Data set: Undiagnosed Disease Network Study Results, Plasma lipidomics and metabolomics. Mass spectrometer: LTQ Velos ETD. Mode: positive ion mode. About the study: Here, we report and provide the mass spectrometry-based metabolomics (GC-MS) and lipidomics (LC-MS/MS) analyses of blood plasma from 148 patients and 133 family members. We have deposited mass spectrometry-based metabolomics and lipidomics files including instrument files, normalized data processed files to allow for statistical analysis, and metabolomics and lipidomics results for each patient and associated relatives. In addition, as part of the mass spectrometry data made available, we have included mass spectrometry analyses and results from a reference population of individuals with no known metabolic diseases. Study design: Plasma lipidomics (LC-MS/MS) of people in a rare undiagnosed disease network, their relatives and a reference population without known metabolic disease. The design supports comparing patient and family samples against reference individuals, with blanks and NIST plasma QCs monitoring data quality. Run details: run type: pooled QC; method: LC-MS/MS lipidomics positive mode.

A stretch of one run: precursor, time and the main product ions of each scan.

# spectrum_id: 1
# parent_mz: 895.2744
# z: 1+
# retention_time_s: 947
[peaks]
878.615;86
877.811;140
876.709;85
838.240;86
835.809;78
821.716;81
812.579;121
805.751;120
798.772;78
789.049;142
776.861;82
775.754;193
772.262;127
765.348;105
750.533;80
743.726;310
733.497;90
732.593;78
639.573;98
636.312;96
635.544;999
611.792;171
610.941;97
597.365;141
550.950;100
491.385;135
478.355;86
282.967;253
//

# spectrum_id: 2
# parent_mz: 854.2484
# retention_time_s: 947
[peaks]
593.532;36
572.555;61
571.551;200
570.547;54
285.023;65
284.022;210
283.019;999
184.073;56
//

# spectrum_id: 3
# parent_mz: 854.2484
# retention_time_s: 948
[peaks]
819.297;188
818.684;59
611.483;77
594.559;68
593.643;290
592.535;71
578.976;34
572.651;101
571.594;273
570.598;39
357.003;63
356.061;41
355.065;30
284.994;70
283.957;240
282.942;999
//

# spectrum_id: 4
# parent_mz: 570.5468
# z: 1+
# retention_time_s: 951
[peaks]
552.503;53
515.310;42
514.297;425
513.259;77
458.252;39
328.348;151
273.192;56
272.301;999
254.306;216
225.195;414
163.027;36
151.161;33
149.103;42
137.111;78
135.082;94
121.101;35
//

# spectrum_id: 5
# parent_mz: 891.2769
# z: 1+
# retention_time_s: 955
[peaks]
873.557;420
872.540;311
868.016;185
857.430;158
848.710;192
834.473;138
833.694;233
831.451;451
830.379;207
829.370;131
828.531;137
816.676;149
811.542;122
809.519;286
806.579;285
771.675;120
759.384;164
748.624;288
745.515;115
697.555;132
648.195;105
631.619;999
619.307;152
609.674;719
602.468;174
591.807;168
302.883;121
282.904;479
//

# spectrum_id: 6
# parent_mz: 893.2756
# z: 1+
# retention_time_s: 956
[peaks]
875.697;333
863.233;234
856.408;183
853.099;287
847.498;185
835.164;999
833.725;316
817.614;309
811.701;319
808.746;505
805.716;195
750.570;185
697.494;685
679.600;354
632.641;217
626.880;369
611.676;186
610.644;230
607.424;441
582.264;324
563.559;261
506.513;217
432.938;199
290.994;228
287.179;293
285.033;186
283.050;213
203.070;240
//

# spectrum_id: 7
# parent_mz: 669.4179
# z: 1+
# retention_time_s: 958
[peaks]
652.376;68
651.299;370
637.691;71
612.773;45
611.481;999
610.779;179
601.444;36
593.536;44
577.457;57
571.401;55
569.354;59
566.457;59
555.539;37
550.425;70
545.339;68
535.777;39
476.920;34
398.682;33
379.109;50
355.102;43
284.205;66
188.177;61
//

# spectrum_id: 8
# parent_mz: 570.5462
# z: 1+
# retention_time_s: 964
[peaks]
514.604;31
496.551;144
328.343;151
272.336;999
271.325;57
254.302;206
225.215;458
172.225;31
153.079;36
149.115;60
137.122;49
135.128;85
123.108;44
121.089;42
//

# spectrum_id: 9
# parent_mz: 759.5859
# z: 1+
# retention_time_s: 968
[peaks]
759.583;442
750.697;76
742.707;72
741.683;168
730.030;192
702.493;73
701.629;435
700.569;783
699.649;378
636.893;82
620.558;82
619.216;126
618.574;392
610.707;128
574.627;67
573.938;112
573.006;71
570.601;453
524.349;81
503.408;98
458.457;94
431.246;117
430.261;69
301.220;67
282.072;114
281.171;110
185.125;117
184.049;999
//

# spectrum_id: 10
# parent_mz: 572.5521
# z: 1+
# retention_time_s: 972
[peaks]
572.547;999
515.585;39
497.551;143
329.405;130
328.322;97
274.278;79
273.292;764
272.306;712
255.283;141
254.286;150
227.266;28
226.198;291
225.170;339
208.174;38
207.125;28
172.190;34
163.180;28
153.100;37
150.190;34
149.070;51
138.117;25
137.113;51
136.093;48
135.071;86
125.085;31
123.101;50
122.063;27
121.068;39
//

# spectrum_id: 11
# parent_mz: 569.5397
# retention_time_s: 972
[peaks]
496.552;125
328.365;124
272.321;999
254.309;214
225.216;444
207.202;43
158.194;32
151.115;33
149.055;60
137.113;53
135.055;94
123.107;50
121.072;44
//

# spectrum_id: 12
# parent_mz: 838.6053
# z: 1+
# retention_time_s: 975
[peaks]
807.018;69
775.665;83
728.450;83
725.175;87
713.992;59
664.189;83
663.650;69
610.537;254
504.240;311
457.162;289
427.993;67
372.699;70
262.133;79
254.724;79
250.916;331
232.949;73
193.951;57
192.184;62
184.073;999
//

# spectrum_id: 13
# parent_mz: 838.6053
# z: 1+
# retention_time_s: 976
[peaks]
820.754;68
806.693;42
803.557;54
802.450;999
780.636;187
779.642;171
756.537;44
698.525;60
549.180;30
184.037;37
//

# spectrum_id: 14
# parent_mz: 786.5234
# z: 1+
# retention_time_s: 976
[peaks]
786.515;999
768.513;37
727.562;21
726.523;22
712.481;45
632.507;81
610.557;19
544.276;143
522.306;31
497.152;31
198.893;538
183.969;31
//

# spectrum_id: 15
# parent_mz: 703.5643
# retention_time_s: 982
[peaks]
685.629;112
684.665;48
186.092;107
185.122;269
184.104;999
//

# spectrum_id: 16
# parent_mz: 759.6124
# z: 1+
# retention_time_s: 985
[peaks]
742.489;204
741.545;249
729.911;227
724.659;90
723.628;132
715.575;218
701.710;218
700.547;679
635.581;130
633.438;147
621.063;178
618.435;66
617.741;77
597.612;115
577.522;168
576.431;518
574.636;125
570.427;73
523.262;117
504.154;131
488.935;96
430.199;105
415.180;68
298.951;73
281.088;209
221.119;58
185.106;71
184.037;999
//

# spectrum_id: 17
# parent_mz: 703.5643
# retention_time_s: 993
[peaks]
685.589;141
186.053;130
185.049;333
184.063;999
//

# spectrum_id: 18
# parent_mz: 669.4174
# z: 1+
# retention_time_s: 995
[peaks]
660.705;41
651.667;57
650.574;39
632.458;38
620.295;32
611.445;999
609.638;65
545.577;50
248.305;56
//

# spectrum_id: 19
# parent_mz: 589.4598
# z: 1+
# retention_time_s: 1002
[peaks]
571.479;245
531.394;999
529.333;83
486.332;31
419.328;38
391.248;33
327.358;65
319.322;102
277.275;58
223.176;32
151.085;31
//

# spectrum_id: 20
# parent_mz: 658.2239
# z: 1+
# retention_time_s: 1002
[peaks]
313.096;39
311.098;51
239.076;407
238.080;299
237.079;999
163.060;63
//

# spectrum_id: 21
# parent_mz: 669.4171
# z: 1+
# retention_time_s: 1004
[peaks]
647.122;232
623.824;35
613.605;109
611.507;999
610.100;90
596.441;242
575.257;53
571.838;104
545.586;69
493.431;195
489.583;78
484.504;89
478.461;75
476.879;83
391.237;35
370.366;62
331.167;56
309.233;157
294.254;116
293.167;61
239.263;177
//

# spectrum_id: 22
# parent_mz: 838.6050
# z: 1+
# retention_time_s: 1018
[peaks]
827.547;51
753.524;460
727.921;52
694.451;713
693.446;68
657.989;80
570.457;999
569.457;143
548.477;344
526.146;48
526.089;44
488.280;49
479.245;75
418.727;45
416.468;47
396.449;48
390.795;47
381.033;47
241.747;48
184.073;292
146.982;851
//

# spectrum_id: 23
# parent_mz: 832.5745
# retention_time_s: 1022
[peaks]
750.642;166
185.991;82
184.991;248
183.987;999
//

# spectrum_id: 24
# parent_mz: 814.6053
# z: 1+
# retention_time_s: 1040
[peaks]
769.035;59
755.449;120
631.470;943
609.482;224
569.290;51
519.796;59
404.133;66
397.708;52
374.794;57
335.398;64
333.671;58
295.075;70
274.090;52
204.086;64
203.902;53
190.165;53
184.073;999
178.802;48
146.982;257
121.907;60
//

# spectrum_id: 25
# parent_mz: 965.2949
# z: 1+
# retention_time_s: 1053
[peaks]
934.944;176
918.455;209
912.561;142
907.571;999
906.411;392
905.403;293
904.672;379
890.721;108
888.842;149
880.599;237
879.723;500
862.725;310
854.711;105
853.761;135
844.750;176
828.828;323
817.687;265
811.524;247
803.761;406
802.664;880
783.765;76
782.721;114
781.665;200
780.830;178
778.617;135
657.456;137
652.227;105
326.075;242
//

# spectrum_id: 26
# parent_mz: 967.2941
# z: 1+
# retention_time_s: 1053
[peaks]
949.796;335
948.469;173
925.722;231
908.597;226
907.756;165
906.847;271
885.606;139
884.761;203
881.507;999
864.007;170
842.912;223
812.618;170
806.721;153
804.706;88
803.700;373
802.750;394
795.613;167
784.288;184
679.280;96
635.461;61
603.600;41
561.478;99
549.349;53
534.446;64
456.810;56
383.261;56
358.178;172
//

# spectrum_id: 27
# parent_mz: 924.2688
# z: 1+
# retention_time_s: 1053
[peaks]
800.406;53
720.045;60
620.482;71
534.792;53
529.849;47
471.119;60
429.085;148
373.764;54
359.028;490
355.070;999
341.018;447
310.099;48
299.061;285
285.009;383
281.051;324
266.999;137
259.216;42
225.043;125
223.064;118
149.045;161
123.847;52
112.110;43
//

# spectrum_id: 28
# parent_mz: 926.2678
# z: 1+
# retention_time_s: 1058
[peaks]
891.186;999
890.042;214
875.249;63
868.692;127
867.638;151
806.506;76
805.589;169
653.157;99
651.813;77
578.180;50
521.064;86
505.219;70
447.138;99
446.165;70
445.255;96
431.082;528
430.169;390
429.082;471
373.059;127
371.993;115
371.140;163
357.054;177
356.063;230
355.018;444
340.969;139
283.078;68
281.044;94
268.998;75
//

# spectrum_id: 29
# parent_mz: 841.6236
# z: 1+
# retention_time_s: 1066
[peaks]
825.594;47
820.751;44
810.862;40
806.732;32
805.549;302
804.600;967
793.724;31
785.225;32
784.595;999
783.602;263
782.664;43
771.627;105
659.687;51
603.529;39
600.221;45
516.229;39
//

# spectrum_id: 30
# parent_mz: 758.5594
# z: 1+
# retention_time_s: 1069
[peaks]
186.045;105
185.024;257
184.019;999
//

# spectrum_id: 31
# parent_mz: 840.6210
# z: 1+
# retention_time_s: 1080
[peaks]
840.631;146
823.610;43
822.647;129
811.807;45
808.666;154
783.594;46
782.554;999
781.604;452
780.624;199
779.648;53
773.389;55
742.872;32
741.656;44
720.684;30
657.641;49
655.713;90
584.526;32
560.237;33
556.246;38
544.401;38
184.093;106
//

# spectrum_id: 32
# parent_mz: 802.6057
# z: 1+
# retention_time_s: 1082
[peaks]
779.478;55
743.458;94
720.453;234
635.414;43
619.467;486
597.492;77
582.350;59
471.309;51
444.225;76
424.968;62
415.775;45
365.405;49
356.429;43
341.704;45
316.900;46
273.958;42
253.149;36
234.765;46
184.073;999
146.982;311
//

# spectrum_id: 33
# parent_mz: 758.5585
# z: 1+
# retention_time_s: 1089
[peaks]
186.047;104
185.024;272
184.048;999
//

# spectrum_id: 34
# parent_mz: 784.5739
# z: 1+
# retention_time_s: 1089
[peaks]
784.567;127
186.048;65
185.053;215
184.058;999
//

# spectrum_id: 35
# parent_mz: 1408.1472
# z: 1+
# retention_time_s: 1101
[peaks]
888.662;194
887.683;844
886.665;616
718.741;39
717.607;40
705.584;198
704.622;999
703.635;900
686.674;34
//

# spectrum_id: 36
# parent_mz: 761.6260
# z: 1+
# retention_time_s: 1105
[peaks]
744.466;145
743.561;999
729.968;91
719.607;146
715.366;74
703.639;755
703.016;125
698.904;44
674.203;249
670.131;91
634.743;49
633.905;531
622.304;283
620.661;227
599.521;51
577.546;91
527.877;70
526.384;49
523.296;357
521.305;68
520.451;50
519.581;58
478.391;223
452.286;94
372.322;96
361.267;48
184.065;962
166.099;61
//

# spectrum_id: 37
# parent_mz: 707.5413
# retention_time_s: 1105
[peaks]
689.728;53
186.105;122
185.098;227
184.096;999
//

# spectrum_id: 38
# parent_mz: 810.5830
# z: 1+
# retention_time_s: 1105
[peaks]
186.078;205
185.077;281
184.073;999
125.000;38
//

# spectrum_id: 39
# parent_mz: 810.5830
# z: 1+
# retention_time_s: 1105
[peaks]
186.039;217
185.047;340
184.048;999
//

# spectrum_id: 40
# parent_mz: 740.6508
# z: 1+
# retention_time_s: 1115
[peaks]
722.787;164
710.880;42
599.604;55
186.033;91
185.063;258
184.065;999
//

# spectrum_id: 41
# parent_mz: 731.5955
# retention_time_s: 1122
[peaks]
237.079;61
186.078;113
185.077;255
184.073;999
//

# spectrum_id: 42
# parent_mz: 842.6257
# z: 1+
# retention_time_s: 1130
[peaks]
805.569;33
804.593;145
784.591;999
783.517;174
//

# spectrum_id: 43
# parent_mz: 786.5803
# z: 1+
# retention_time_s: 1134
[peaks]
187.081;84
186.078;373
185.077;400
184.073;999
125.000;54
//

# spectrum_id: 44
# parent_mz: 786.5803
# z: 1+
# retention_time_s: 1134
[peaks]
743.493;104
645.616;75
187.066;77
186.040;333
185.047;403
184.038;999
//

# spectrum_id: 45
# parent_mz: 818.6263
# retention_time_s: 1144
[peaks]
760.657;999
759.605;192
184.064;130
//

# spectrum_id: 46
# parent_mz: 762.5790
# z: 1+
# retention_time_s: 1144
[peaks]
187.081;109
186.078;500
185.077;458
184.073;999
125.000;41
//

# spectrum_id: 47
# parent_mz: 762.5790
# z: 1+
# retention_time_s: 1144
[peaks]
186.995;112
186.024;520
185.015;490
184.008;999
//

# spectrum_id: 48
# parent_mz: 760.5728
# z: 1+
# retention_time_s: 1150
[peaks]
186.021;111
185.014;281
184.040;999
//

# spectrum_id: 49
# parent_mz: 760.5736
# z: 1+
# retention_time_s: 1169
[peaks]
185.991;112
185.014;294
184.008;999
//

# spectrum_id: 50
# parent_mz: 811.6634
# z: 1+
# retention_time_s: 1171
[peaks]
754.644;999
753.767;119
671.578;43
185.015;38
184.040;187
//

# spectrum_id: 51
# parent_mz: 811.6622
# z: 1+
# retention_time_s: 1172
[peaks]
753.693;150
186.094;44
185.075;156
184.069;999
//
